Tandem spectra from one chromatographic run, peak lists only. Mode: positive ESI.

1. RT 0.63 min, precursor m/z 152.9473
84.0115 7
88.9903 10
102.0220 49
107.0009 26
112.0063 9
120.0325 16
125.0115 6
130.0167 100
148.0272 17

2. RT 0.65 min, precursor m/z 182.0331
82.9450 4
99.9799 9
117.9905 100
136.0011 97
141.0064 13
159.0171 12

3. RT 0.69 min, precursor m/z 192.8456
80.9480 100
82.9450 49
101.0251 5
128.0192 12
129.0203 32
147.0310 8

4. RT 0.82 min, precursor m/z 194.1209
84.9598 2
96.9952 23
115.0057 2
130.0167 10
141.9703 6
142.9782 3
148.0272 2
170.9730 9
176.1101 10
194.1206 100

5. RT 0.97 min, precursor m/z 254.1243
153.0031 5
171.0140 37
195.0502 3
195.1131 2
209.0924 2
209.1282 2
221.9507 4
230.9558 5
237.1223 2
254.1234 100

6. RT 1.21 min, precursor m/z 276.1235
102.0550 8
115.0752 4
116.0708 2
162.0766 3
216.1233 31
230.1164 3
232.1119 3
232.1478 3
258.1134 3
276.1258 100

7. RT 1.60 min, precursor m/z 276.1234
126.0549 2
138.0549 12
144.0656 2
168.0655 2
230.1178 2
232.1085 2
258.0870 2
258.1140 3
259.1099 2
276.1250 100

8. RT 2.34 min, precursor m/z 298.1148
111.0552 11
139.0502 40
171.0767 13
181.0721 13
193.0722 41
209.0669 62
221.0670 100
238.0935 43
270.1198 16
298.1108 68

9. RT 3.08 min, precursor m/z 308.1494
124.0393 13
138.0548 10
150.0550 13
244.1331 38
254.1177 4
262.1427 6
272.1280 17
290.1084 5
290.1386 86
308.1511 100

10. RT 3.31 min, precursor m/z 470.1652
297.1128 21
329.1016 21
343.1185 18
361.1292 18
371.1108 39
389.1230 50
407.1358 33
417.1147 63
435.1291 100
453.1404 45

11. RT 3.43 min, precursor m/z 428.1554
319.1173 29
329.1379 32
347.1126 61
365.1232 63
375.1027 40
375.1487 42
393.1136 100
393.1562 43
411.1238 58
428.1599 65

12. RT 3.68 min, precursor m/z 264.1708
105.0698 44
114.0549 96
116.0705 12
122.0963 51
143.0815 100
164.1069 9
176.1069 53
193.1335 81
246.0392 9
246.1096 13

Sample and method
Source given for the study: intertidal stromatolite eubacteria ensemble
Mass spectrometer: Q Exactive
Site: S4
Material: pool water (dissolved organic matter)
Setting: stromatolite barrage pool
Method: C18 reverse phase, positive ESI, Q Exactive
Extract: methanol (100%)
Project: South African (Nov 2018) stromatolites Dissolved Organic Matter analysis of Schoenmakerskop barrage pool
